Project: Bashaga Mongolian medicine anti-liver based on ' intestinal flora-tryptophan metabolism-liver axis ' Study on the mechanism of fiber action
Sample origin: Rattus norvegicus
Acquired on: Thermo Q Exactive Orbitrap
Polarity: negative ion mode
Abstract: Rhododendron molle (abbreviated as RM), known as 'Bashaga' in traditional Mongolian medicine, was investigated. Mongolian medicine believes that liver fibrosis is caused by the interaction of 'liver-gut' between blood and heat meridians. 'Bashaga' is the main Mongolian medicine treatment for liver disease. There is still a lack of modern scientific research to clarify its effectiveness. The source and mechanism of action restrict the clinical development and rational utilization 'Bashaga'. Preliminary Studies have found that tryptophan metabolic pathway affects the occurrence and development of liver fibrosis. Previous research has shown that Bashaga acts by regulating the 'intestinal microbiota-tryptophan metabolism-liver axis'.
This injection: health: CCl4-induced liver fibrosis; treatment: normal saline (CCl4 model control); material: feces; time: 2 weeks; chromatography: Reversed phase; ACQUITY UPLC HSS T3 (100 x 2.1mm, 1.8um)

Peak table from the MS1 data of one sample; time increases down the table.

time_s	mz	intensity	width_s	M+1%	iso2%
257	134.0348	8.1e4	28	-	-
257	533.3115	8.1e4	18	-	-
257	180.8303	7.9e4	20	-	-
257	239.1285	7.4e4	11	-	-
257	125.0344	7.0e4	22	-	-
257	352.2210	6.6e4	20	-	-
257	401.2002	6.6e4	7	-	-
257	241.7576	5.7e4	22	-	-
257	148.0506	5.6e4	39	-	-
257	549.3432	5.6e4	22	-	-
257	137.0344	5.2e4	24	-	-
257	357.2648	5.0e4	11	-	-
257	372.2475	4.9e4	22	-	-
257	417.2497	4.3e4	28	-	-
259	463.3067	2.3e5	13	28	-
259	459.2752	2.1e5	11	-	-
259	403.2697	1.5e5	9	-	-
259	565.2828	1.4e5	11	-	-
259	675.3065	1.4e5	15	-	-
259	419.2804	1.2e5	18	-	-
259	500.2979	1.0e5	9	31	-
259	479.3381	7.8e4	39	-	-
259	417.2647	7.3e4	15	-	-
259	525.2883	7.2e4	9	-	-
259	399.2377	7.1e4	35	-	-
259	542.3162	6.8e4	11	-	-
259	509.3483	6.6e4	22	-	-
259	439.1795	6.6e4	22	-	-
259	467.2110	6.2e4	11	-	-
259	547.2939	6.1e4	9	-	-
259	617.2976	6.1e4	9	-	-
259	496.3361	5.4e4	18	-	-
259	505.3536	4.5e4	9	-	-
262	287.2228	3.8e5	7	-	-
262	473.2911	1.9e5	18	30	-
262	581.2030	1.2e5	9	-	-
262	335.2228	6.4e4	13	-	-
262	151.0389	3.6e4	13	-	-
262	132.0555	3.4e4	31	-	-
262	553.3747	3.1e4	50	-	-
264	251.1262	4.1e5	9	-	-
264	671.2753	2.6e5	9	38	-
264	359.2805	1.2e5	22	30	-
264	401.2184	5.0e4	18	-	-
264	375.2173	3.2e4	20	-	-
266	543.3120	7.6e4	13	-	-
266	394.2445	5.2e4	13	-	-
266	385.1680	4.0e4	29	-	-
266	487.2700	2.2e4	22	-	-
268	287.0924	1.8e5	9	-	-
268	409.1722	1.7e5	13	-	-
268	299.1863	9.8e4	18	-	-
268	280.6218	4.8e4	13	-	-
268	286.6220	4.2e4	11	-	-
270	553.2106	1.9e5	11	-	-
270	343.1186	1.6e5	9	-	-
270	361.2024	1.4e5	11	-	-
270	551.3039	1.1e5	11	-	-
270	387.1451	9.1e4	9	-	-
270	299.1652	3.6e4	9	-	-
270	116.0241	1.5e4	20	-	-
273	485.2908	3.8e5	9	31	-
273	911.5006	2.2e5	7	60	-
273	855.4740	1.8e5	9	-	-
273	517.3169	1.6e5	9	-	-
273	293.1395	1.5e5	9	-	-
273	475.2684	1.1e5	13	-	-
273	477.2861	6.0e4	13	-	-
273	237.1127	5.3e4	13	-	-
273	523.2732	4.7e4	35	-	-
273	493.2809	3.5e4	20	-	-
273	403.2154	2.9e4	24	-	-
273	117.0545	2.7e4	50	-	-
273	585.3099	2.6e4	11	-	-
273	520.3361	2.3e4	29	-	-
273	421.2230	2.2e4	9	-	-
273	394.2316	2.0e4	18	-	-
275	351.2176	2.0e5	20	23	-
275	521.3484	1.9e5	9	39	-
275	795.4530	1.9e5	9	-	-
275	466.3006	1.3e5	13	42	-
275	377.2333	1.2e5	22	23	-
275	323.1533	1.2e5	9	-	-
275	523.3276	1.0e5	35	33	-
275	539.3040	8.9e4	35	-	-
275	440.2113	8.5e4	9	-	-
275	465.2860	6.2e4	13	-	-
275	337.2022	4.9e4	11	-	-
275	339.2176	3.1e4	31	-	-
275	251.8458	3.0e4	46	-	-
275	335.1867	3.0e4	20	-	-
275	551.3234	2.2e4	20	-	-
275	508.3359	2.1e4	18	-	-
277	429.2642	2.4e5	7	34	-
277	477.3222	2.1e5	15	-	-
277	343.2126	1.1e5	13	-	-
277	611.3445	6.6e4	20	-	-
277	405.1923	5.3e4	9	-	-
277	241.1443	4.6e4	18	-	-
277	257.1757	3.3e4	20	-	-
277	570.3177	3.1e4	11	-	-
277	527.3586	2.6e4	18	-	-
277	179.0341	1.3e4	26	-	-
279	399.1845	1.4e5	13	25	-
279	285.2071	1.2e5	9	-	-
279	331.1553	7.4e4	7	-	-
279	279.7967	5.1e4	44	-	-
279	498.2498	4.9e4	15	-	-
279	303.1092	4.2e4	11	-	-
279	529.2839	2.5e4	15	-	-
281	209.9485	1.7e5	22	-	-
281	291.1238	1.5e5	13	-	-
281	509.1449	1.4e5	7	-	-
281	225.0553	1.1e5	11	-	-
281	307.1188	1.1e5	9	-	-
281	449.1854	8.3e4	9	-	-
281	385.2384	8.0e4	9	-	-
281	247.8922	6.1e4	70	-	-
281	471.2756	5.9e4	11	-	-
281	431.2438	5.9e4	7	-	-
281	315.1274	5.3e4	18	-	-
281	229.9155	4.2e4	48	-	-
281	491.2786	3.9e4	20	-	-
281	179.0706	3.4e4	13	-	-
281	553.3388	3.4e4	42	-	-
281	114.9328	3.4e4	18	-	-
281	218.8759	3.3e4	44	-	-
281	127.8690	3.0e4	13	-	-
281	160.0242	3.0e4	18	-	-
281	123.8934	2.9e4	13	-	-
281	529.3204	2.6e4	9	-	-
281	138.9058	2.6e4	13	-	-
281	318.7371	2.4e4	18	-	-
281	189.9307	2.4e4	26	-	-
284	267.1602	4.1e5	13	22	-
284	327.1812	1.3e5	13	-	-
284	579.2634	8.8e4	11	-	-
284	485.3273	8.7e4	9	-	-
284	163.0027	3.2e4	39	-	-
284	425.2546	1.7e4	26	-	-
286	377.2003	3.5e5	13	-	-
286	553.3202	2.8e5	11	32	-
286	385.2054	1.9e5	15	25	-
286	497.3488	1.8e5	15	24	-
286	313.2384	1.7e5	11	-	-
286	543.3115	1.4e5	9	-	-
286	471.2424	1.2e5	20	32	-
286	221.1178	9.0e4	13	-	-
286	227.1285	6.5e4	11	-	-
286	335.2228	5.9e4	18	-	-
286	357.2647	4.6e4	24	-	-
286	199.0967	4.5e4	7	-	-
286	395.1533	3.9e4	9	-	-
286	145.0508	3.6e4	20	-	-
288	467.3128	2.9e5	7	-	-
288	524.3050	2.3e5	9	32	-
288	421.3072	1.7e5	7	-	-
288	387.2540	1.4e5	9	-	-
288	433.2594	1.3e5	7	-	-
288	357.1740	1.1e5	11	-	-
288	619.2567	9.6e4	7	-	-
288	457.2826	6.8e4	15	-	-
288	397.1684	6.1e4	46	-	-
288	306.8155	4.6e4	26	-	-
288	469.2262	3.9e4	28	-	-
288	341.8360	1.8e4	18	-	-
290	591.3185	1.8e5	11	30	-
290	435.2754	1.2e5	9	-	-
290	285.1260	9.0e4	9	-	-
290	541.3163	7.8e4	15	-	-
290	317.0664	5.1e4	9	-	-
290	448.3152	3.9e4	33	-	-
290	529.3382	2.9e4	24	-	-
290	292.6222	2.2e4	11	-	-
292	498.2896	2.5e5	13	-	-
292	475.3066	2.3e5	24	29	-
292	471.2524	1.4e5	13	-	-
292	136.0504	5.1e4	24	-	-
292	171.0657	3.1e4	20	-	-
295	207.1020	4.1e5	9	-	-
295	255.1600	3.5e5	11	16	-
295	651.4113	3.0e5	11	44	-
295	777.3122	2.1e5	9	-	-
295	515.3020	1.9e5	9	26	-
295	251.0923	1.5e5	11	-	-
295	179.1069	1.0e5	9	-	-
295	501.2864	8.6e4	9	-	-
295	533.3486	5.6e4	18	-	-
295	633.2721	4.2e4	7	-	-
295	521.2579	4.1e4	15	-	-
295	340.2032	3.5e4	31	-	-
297	359.2440	4.1e5	9	-	-
297	503.2322	1.1e5	9	-	-
297	438.2943	7.7e4	7	-	-
297	158.9776	6.0e4	59	-	-
297	148.9177	2.7e4	22	-	-
297	179.9354	2.6e4	59	-	-
297	115.0388	1.8e4	20	-	-
299	239.9033	2.0e5	55	-	-
299	149.9120	1.9e5	42	-	-
299	324.8461	1.7e5	48	-	-
299	423.2060	1.4e5	18	23	-
299	457.2963	1.4e5	11	24	-
299	401.2000	6.9e4	13	-	-
299	127.0137	5.3e4	81	-	-
299	405.1949	5.2e4	11	-	-
299	498.7840	5.2e4	39	-	-
299	342.8440	5.1e4	48	-	-
299	337.8611	4.3e4	24	-	-
299	278.8531	3.9e4	39	-	-
299	285.9518	3.3e4	15	-	-
299	280.8688	3.2e4	13	-	-
299	263.8661	3.2e4	26	-	-
299	370.8389	3.1e4	28	-	-
299	196.9059	3.1e4	42	-	-
299	322.8508	3.1e4	31	-	-
299	100.9521	3.0e4	24	-	-
299	483.2960	2.3e4	13	-	-
299	420.8410	1.4e4	18	-	-
301	349.2020	2.0e5	11	-	-
301	112.9979	5.8e4	61	-	-
301	383.2078	5.5e4	9	-	-
301	719.4131	4.7e4	17	-	-
301	383.2440	3.3e4	30	-	-
301	507.2047	3.2e4	11	-	-
301	157.8620	2.2e4	22	-	-
301	206.0453	2.1e4	19	-	-
303	451.2701	3.4e5	11	30	-
303	535.3640	2.9e5	13	35	-
303	465.3221	2.0e5	17	33	-
303	553.2446	1.3e5	9	-	-
303	445.2961	1.2e5	17	30	-
303	409.2052	6.5e4	13	-	-
303	375.2178	4.0e4	20	-	-
303	252.9162	3.6e4	15	-	-
303	433.2237	3.6e4	13	-	-
303	119.9457	3.0e4	35	-	-
303	319.1551	2.9e4	11	-	-
303	170.8322	2.3e4	35	-	-
303	127.8690	2.3e4	13	-	-
306	539.3049	3.7e5	13	28	-
306	391.1551	3.6e5	6	-	-
306	498.2821	3.2e5	9	-	-
306	191.9455	1.9e5	28	-	-
306	495.3328	1.8e5	19	31	-
306	410.2312	1.7e5	15	-	-
306	255.8219	1.5e5	44	-	-
306	280.1243	1.3e5	65	41	-
306	485.2907	1.3e5	13	29	-
306	567.2991	1.2e5	13	27	-
306	225.9262	1.2e5	17	-	-
306	208.9358	9.0e4	52	-	-
306	289.7436	8.0e4	52	-	-
306	200.8047	7.8e4	30	-	-
306	223.1699	6.8e4	13	-	-
306	362.7144	5.7e4	57	-	-
306	379.2490	5.3e4	15	-	-
306	237.1857	5.3e4	11	-	-
306	197.7977	5.0e4	37	-	-
306	495.2965	5.0e4	13	-	-
306	248.9215	2.5e4	20	-	-
306	585.3097	2.4e4	13	-	-
306	423.2387	2.2e4	20	-	-
306	492.7708	1.9e4	18	-	-
308	596.3228	2.0e5	13	39	-
308	287.7466	8.1e4	72	-	-
308	483.3329	4.4e4	46	-	-
308	113.0231	2.2e4	11	-	-
310	421.1899	1.8e5	13	-	-
310	311.1498	8.1e4	9	-	-
310	419.2440	6.8e4	13	-	-
310	225.0552	6.1e4	15	-	-
310	555.3311	6.0e4	11	-	-
310	417.1953	5.6e4	15	-	-
310	325.1844	3.6e4	17	-	-
310	435.2393	2.3e4	15	-	-
310	329.0281	2.2e4	11	-	-
312	381.1717	4.0e5	9	-	-
312	126.9038	4.0e5	11	-	-
312	421.1658	4.0e5	6	-	-
312	102.9474	3.7e5	72	-	-
312	552.1266	3.0e5	11	27	87
312	132.8667	2.9e5	28	-	-
312	580.1974	2.8e5	9	31	-
312	393.1951	2.8e5	9	-	-
312	135.9698	2.7e5	11	-	-
312	461.2911	2.5e5	11	38	-
312	491.2106	2.4e5	11	-	-
312	224.8029	2.2e5	30	-	-
312	551.3044	2.2e5	15	-	-
312	164.8351	2.1e5	17	-	-
312	554.2040	2.1e5	9	-	-
312	339.1997	2.0e5	83	-	-
312	265.1444	2.0e5	9	-	-
312	605.2029	1.8e5	9	-	-
312	134.8638	1.8e5	37	-	-
312	683.1453	1.7e5	9	31	-
312	578.2194	1.6e5	9	-	-
312	226.8007	1.6e5	33	-	-
312	535.2202	1.5e5	9	-	-
312	519.3325	1.3e5	11	46	-
312	535.2732	1.2e5	11	-	-
312	493.3534	1.1e5	13	-	-
312	582.2134	1.1e5	13	-	-
312	136.8620	9.6e4	13	-	-
312	146.9603	9.0e4	63	-	-
312	524.3049	8.7e4	9	19	-
312	423.1849	8.4e4	13	-	-
312	177.8438	8.3e4	26	-	-
312	541.2829	7.9e4	13	-	-
312	556.1206	7.7e4	19	-	-
312	457.2806	7.3e4	11	-	-
312	555.3536	7.0e4	24	32	-
312	509.3479	7.0e4	9	-	-
312	423.2750	6.8e4	19	-	-
312	485.3272	6.4e4	11	-	-
312	545.2789	5.9e4	15	-	-
312	513.2882	5.9e4	26	-	-
312	409.1718	5.8e4	6	-	-
312	159.8858	5.4e4	11	-	-
312	139.8716	5.3e4	33	-	-
312	465.2861	5.3e4	13	-	-
312	572.3443	5.2e4	13	-	-
312	158.8456	4.7e4	44	-	-
314	497.3486	2.9e5	11	41	-
314	459.1789	2.3e5	9	-	-
314	128.0089	2.2e5	79	-	-
314	897.4852	1.5e5	11	-	-
314	159.8776	1.2e5	44	-	-
314	481.3163	7.2e4	15	-	-
314	529.2837	6.6e4	13	-	-
314	360.7147	6.3e4	79	-	-
314	179.8409	5.8e4	54	-	-
314	123.0074	4.7e4	17	-	-
314	180.8302	4.1e4	48	-	-
314	409.2594	3.9e4	30	-	-
314	189.8629	1.8e4	22	-	-
316	106.0397	2.1e5	81	-	-
316	549.1037	1.7e5	9	-	-
316	491.3012	1.3e5	11	-	-
316	109.0394	1.1e5	11	-	-
316	449.2908	7.7e4	22	-	-
316	177.0911	6.8e4	15	-	-
316	134.0348	4.2e4	37	-	-
316	145.0506	3.1e4	13	-	-
318	486.3180	3.8e5	11	-	-
318	497.2942	2.8e5	11	29	-
318	721.4292	2.3e5	17	36	-
318	712.2638	2.1e5	9	-	-
318	681.3300	1.6e5	9	-	-
318	549.2522	1.4e5	9	-	-
318	397.2595	5.6e4	13	-	-
318	552.3079	5.2e4	24	-	-
318	356.0470	4.6e4	96	-	-
318	443.2803	4.5e4	52	-	-
321	649.2686	3.2e5	9	37	-
321	591.3186	1.1e5	11	-	-
321	478.3253	8.4e4	17	-	-
321	105.9590	4.0e4	11	-	-
321	188.8606	3.7e4	22	-	-
323	593.1297	2.9e5	9	35	-
323	362.8754	9.7e4	311	-	-
323	375.1940	6.6e4	9	-	-
323	533.3482	6.4e4	9	-	-
323	287.2227	5.8e4	17	-	-
323	122.0234	5.2e4	30	-	-
325	124.8900	3.0e5	133	-	-
325	519.2784	1.3e5	9	-	-
325	403.2489	1.1e5	11	-	-
325	539.3589	5.8e4	11	-	-
325	196.9256	5.4e4	17	-	-
325	655.4416	5.2e4	26	-	-
325	387.1849	4.2e4	15	-	-
325	306.8684	3.9e4	22	-	-
325	479.3011	2.9e4	20	-	-
325	492.3417	2.8e4	20	-	-
325	551.3589	2.8e4	22	-	-
325	115.0387	2.4e4	11	-	-
327	407.2802	3.9e5	13	-	-
327	510.3259	3.2e5	6	47	-
327	457.2958	1.4e5	9	-	-
327	553.3203	1.3e5	33	31	-
327	891.4742	9.9e4	6	-	-
327	309.2070	7.5e4	15	-	-
327	525.2882	7.0e4	11	-	-
327	335.2226	5.7e4	9	-	-
327	475.3430	5.2e4	17	-	-
327	451.2160	4.7e4	11	-	-
327	523.3090	4.2e4	20	-	-
327	495.3690	4.0e4	15	-	-
327	116.0241	3.2e4	46	-	-
327	568.2499	3.0e4	9	-	-
327	234.1577	3.0e4	33	-	-
327	393.2284	2.9e4	17	-	-
327	476.3096	2.4e4	35	-	-
329	193.8148	3.6e5	78	-	-
329	452.2654	3.4e5	7	25	-
329	550.1113	3.3e5	11	28	88
329	489.3587	3.0e5	9	26	-
329	221.1541	2.5e5	9	-	-
